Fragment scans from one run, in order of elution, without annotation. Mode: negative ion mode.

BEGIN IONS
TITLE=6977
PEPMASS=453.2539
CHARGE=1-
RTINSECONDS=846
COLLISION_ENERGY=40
59.0142 100
100.9203 18
101.1373 21
104.9076 17
227.0229 27
302.3071 35
END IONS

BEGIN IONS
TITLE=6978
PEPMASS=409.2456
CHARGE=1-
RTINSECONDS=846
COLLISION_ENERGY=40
58.1474 12
59.0140 100
71.4962 12
109.1843 12
112.0202 12
182.3459 12
226.4169 15
302.2891 24
END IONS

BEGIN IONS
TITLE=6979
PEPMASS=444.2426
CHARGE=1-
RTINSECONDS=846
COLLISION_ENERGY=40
72.0980 21
98.9562 100
184.0274 24
END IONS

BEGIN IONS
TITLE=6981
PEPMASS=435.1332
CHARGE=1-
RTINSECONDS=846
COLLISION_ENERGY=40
149.1270 13
172.9467 14
233.9122 19
237.8710 25
252.2104 14
265.9360 15
302.2961 24
420.1115 14
435.1330 100
END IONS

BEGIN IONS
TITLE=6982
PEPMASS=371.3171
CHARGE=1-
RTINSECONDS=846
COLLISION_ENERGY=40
54.9232 11
59.0144 13
80.9716 12
225.8047 11
294.7281 11
302.2859 48
371.3184 100
END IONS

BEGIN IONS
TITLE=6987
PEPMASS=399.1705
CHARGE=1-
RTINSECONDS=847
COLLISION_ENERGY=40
154.9478 100
172.9583 7
399.1700 10
END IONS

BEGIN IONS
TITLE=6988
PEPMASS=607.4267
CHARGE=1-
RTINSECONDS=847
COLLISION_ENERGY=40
58.0632 5
59.0140 100
194.9034 5
302.2858 6
303.1817 18
343.2516 6
502.8583 6
537.3707 6
547.4042 39
600.8152 5
END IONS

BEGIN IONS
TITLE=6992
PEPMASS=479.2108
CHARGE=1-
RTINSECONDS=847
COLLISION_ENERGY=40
70.0642 14
115.8426 15
115.9213 20
116.9290 39
302.2851 68
387.7339 16
435.1352 16
479.2110 100
END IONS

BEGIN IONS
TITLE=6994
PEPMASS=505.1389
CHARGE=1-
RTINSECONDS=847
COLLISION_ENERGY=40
121.8665 32
125.1133 34
142.9254 45
151.9684 43
335.9417 45
505.1370 100
END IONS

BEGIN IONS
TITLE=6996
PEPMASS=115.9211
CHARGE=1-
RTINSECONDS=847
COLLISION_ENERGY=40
99.9261 40
100.9263 1
115.9210 100
END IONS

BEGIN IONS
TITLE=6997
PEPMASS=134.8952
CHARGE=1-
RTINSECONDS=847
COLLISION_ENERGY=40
93.0351 1
99.9262 6
117.9193 1
120.9777 1
134.8951 100
END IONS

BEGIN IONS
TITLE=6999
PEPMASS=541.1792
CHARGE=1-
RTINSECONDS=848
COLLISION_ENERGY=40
115.9210 69
116.9289 100
180.8910 78
302.2982 23
END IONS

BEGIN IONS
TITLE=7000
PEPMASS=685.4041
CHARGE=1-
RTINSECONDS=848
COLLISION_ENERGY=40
78.9593 16
79.8835 14
152.9955 27
363.1487 50
381.1596 100
625.3826 47
END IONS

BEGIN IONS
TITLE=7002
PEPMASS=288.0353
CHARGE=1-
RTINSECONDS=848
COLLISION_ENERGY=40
53.0366 17
57.5536 14
68.3335 16
141.5061 16
147.2981 15
153.6127 19
202.5969 16
288.0357 100
END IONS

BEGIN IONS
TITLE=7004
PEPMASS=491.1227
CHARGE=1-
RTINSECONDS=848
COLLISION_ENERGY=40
56.8933 13
57.9283 14
238.1642 17
302.3029 56
321.9276 35
491.1227 100
END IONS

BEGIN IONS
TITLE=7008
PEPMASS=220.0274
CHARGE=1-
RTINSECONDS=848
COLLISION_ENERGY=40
87.0068 2
88.0064 4
89.0026 5
116.9289 2
118.9265 2
142.9244 2
143.9254 3
175.9519 2
202.0157 3
202.8525 2
205.1254 3
220.0272 100
END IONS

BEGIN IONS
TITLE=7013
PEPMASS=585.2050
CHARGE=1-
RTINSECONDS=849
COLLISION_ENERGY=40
54.9263 10
73.0718 9
104.8521 10
115.9211 45
116.9288 100
180.8908 77
302.2859 23
END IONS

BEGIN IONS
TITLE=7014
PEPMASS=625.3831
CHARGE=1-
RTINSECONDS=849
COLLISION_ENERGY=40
78.9593 9
210.9552 4
363.1489 29
365.1293 8
381.1037 4
381.1603 100
622.3099 3
625.3810 22
END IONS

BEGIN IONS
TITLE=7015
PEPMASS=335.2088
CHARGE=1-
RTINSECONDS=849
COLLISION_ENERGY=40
60.9750 14
96.9604 81
101.1381 20
108.9968 31
109.0128 16
130.8941 13
142.9253 33
183.0114 82
197.0298 14
200.2192 16
209.0274 37
237.0589 34
289.1468 21
302.3027 21
305.1609 81
305.1829 100
323.1892 24
END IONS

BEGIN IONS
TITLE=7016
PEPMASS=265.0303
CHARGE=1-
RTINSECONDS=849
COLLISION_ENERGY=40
96.9603 22
131.0144 26
133.0094 100
183.1702 8
221.0242 27
247.0194 8
265.0320 33
END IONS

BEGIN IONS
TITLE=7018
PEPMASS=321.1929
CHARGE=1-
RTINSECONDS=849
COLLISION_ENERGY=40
74.9910 4
76.9703 43
93.0016 2
94.9810 8
134.9944 4
136.9735 3
149.0101 2
150.9893 9
152.9685 4
287.1512 6
303.1823 42
304.1845 2
305.1613 7
321.1928 100
END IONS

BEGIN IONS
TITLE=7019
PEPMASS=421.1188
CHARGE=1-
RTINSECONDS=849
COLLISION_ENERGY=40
54.9640 3
73.0732 3
77.9439 3
94.1171 4
99.9262 7
113.0986 3
122.1001 3
127.0528 3
177.9044 6
205.1586 3
209.0733 3
233.9121 18
234.9192 12
235.8927 4
236.8624 14
236.8989 6
237.8705 20
251.9226 28
260.9332 4
261.9438 9
289.9752 4
300.0041 4
302.2941 8
403.1078 5
406.0956 9
421.1184 100
END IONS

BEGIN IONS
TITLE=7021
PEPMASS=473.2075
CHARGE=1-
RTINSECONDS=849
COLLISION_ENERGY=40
76.9106 23
84.0713 28
168.9628 47
226.8646 23
228.9297 40
228.9836 40
302.3029 100
383.1594 32
464.3728 25
471.4014 24
END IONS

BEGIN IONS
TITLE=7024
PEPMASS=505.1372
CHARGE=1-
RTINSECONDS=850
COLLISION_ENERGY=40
104.9643 29
142.9256 30
165.1503 24
240.0444 27
288.1920 32
302.3005 48
423.0424 28
490.1028 33
505.1364 100
END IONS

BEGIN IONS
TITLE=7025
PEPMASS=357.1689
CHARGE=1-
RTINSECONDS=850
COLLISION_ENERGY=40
100.8857 29
108.9686 36
161.2089 36
302.2669 67
302.3062 100
END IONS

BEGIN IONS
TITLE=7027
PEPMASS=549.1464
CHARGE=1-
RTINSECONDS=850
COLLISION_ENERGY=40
59.0694 23
137.0262 24
142.9251 100
549.1403 62
END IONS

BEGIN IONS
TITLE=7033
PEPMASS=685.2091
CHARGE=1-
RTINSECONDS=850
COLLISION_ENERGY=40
78.9594 100
139.9080 11
152.9962 15
155.9037 20
158.1071 8
187.8937 8
302.2904 20
314.9572 10
363.1486 22
381.1581 47
531.1422 8
625.1885 84
625.3816 22
END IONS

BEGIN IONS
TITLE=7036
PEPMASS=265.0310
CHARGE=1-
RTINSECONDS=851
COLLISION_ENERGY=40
76.9844 6
90.9979 6
96.1076 6
96.9604 18
117.0659 7
131.0141 24
133.0096 100
172.9538 7
209.2243 7
221.0254 12
265.0325 22
END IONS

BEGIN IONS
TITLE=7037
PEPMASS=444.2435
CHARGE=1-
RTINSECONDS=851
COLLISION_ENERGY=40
61.0337 7
167.0405 8
221.8938 7
230.7999 9
302.3017 15
314.1680 11
419.3330 8
434.3074 8
444.2457 100
END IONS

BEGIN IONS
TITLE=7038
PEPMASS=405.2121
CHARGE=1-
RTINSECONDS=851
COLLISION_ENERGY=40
122.9961 22
131.9960 19
196.1505 25
288.9891 21
294.2243 20
323.1914 31
391.1968 38
396.0715 20
405.2137 100
END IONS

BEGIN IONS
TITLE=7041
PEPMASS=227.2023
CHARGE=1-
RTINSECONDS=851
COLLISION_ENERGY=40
60.9591 1
227.2021 100
END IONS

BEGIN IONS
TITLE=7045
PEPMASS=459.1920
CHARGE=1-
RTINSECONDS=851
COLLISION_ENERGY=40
98.0202 11
154.9479 100
214.9138 19
350.0667 11
399.1707 38
423.1154 17
423.4369 11
441.1214 14
END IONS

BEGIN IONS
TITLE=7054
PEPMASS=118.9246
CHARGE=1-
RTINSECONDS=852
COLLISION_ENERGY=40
60.0299 1
74.9327 1
99.9260 2
101.9239 3
118.9246 100
END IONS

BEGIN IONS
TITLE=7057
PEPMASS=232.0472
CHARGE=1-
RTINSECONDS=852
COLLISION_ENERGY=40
59.0138 8
73.0733 7
87.0069 7
142.9252 16
143.9254 33
166.8193 8
179.9727 8
232.0475 100
END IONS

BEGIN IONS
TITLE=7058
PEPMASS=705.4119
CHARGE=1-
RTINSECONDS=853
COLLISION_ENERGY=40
79.9577 14
81.0872 8
96.9604 70
129.9125 10
179.9537 9
225.2155 8
302.2895 10
358.4411 9
615.7480 10
705.4114 100
END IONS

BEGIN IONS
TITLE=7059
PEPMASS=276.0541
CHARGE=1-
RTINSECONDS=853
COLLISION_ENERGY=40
52.9674 11
64.8901 13
69.9800 13
104.0853 14
130.0180 90
131.0139 100
142.9256 19
143.9261 18
144.0331 33
145.0295 39
232.0479 29
243.8543 18
276.0543 45
END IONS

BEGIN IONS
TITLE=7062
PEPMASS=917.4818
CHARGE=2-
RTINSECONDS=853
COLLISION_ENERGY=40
126.0566 5
138.0567 4
142.0515 6
152.9965 4
154.0514 6
154.4647 2
168.0671 3
170.0465 3
174.2411 2
183.6966 2
290.0885 39
302.2921 3
308.2123 2
308.2970 3
325.1870 4
427.0153 2
436.1429 2
438.5566 2
551.6019 2
581.1875 3
917.4808 100
1544.8601 18
1545.8723 15
1546.8665 5
END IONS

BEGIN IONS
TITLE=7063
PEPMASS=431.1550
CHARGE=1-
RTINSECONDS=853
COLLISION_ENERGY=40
116.9289 100
142.9256 84
149.9948 13
160.9364 84
200.9132 14
302.2888 18
343.1429 19
344.3837 13
347.0063 13
386.1375 17
387.1459 26
431.1524 58
END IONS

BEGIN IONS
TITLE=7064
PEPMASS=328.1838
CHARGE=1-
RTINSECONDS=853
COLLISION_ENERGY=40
62.9277 1
101.1335 1
171.9993 1
183.0116 1
184.0157 3
185.0070 21
186.0111 18
225.9659 1
239.1567 1
274.7154 1
302.3049 3
328.1853 100
END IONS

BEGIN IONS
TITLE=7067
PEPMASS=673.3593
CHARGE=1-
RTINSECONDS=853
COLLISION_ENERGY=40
172.9483 4
183.0125 28
302.2976 8
325.1409 5
325.1848 100
339.3685 4
490.0828 4
673.3603 17
END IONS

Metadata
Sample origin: Mus musculus
Instrument: Thermo Q Exactive HF hybrid Orbitrap
Run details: material: anterior cingulate cortex; strain: C57 (wild-type control for Shank3b); genotype: wild type; chromatography: Reversed phase; Thermo Hypersil GOLD aQ (100 x 2.1mm,1.9um); treatment: WT
Title: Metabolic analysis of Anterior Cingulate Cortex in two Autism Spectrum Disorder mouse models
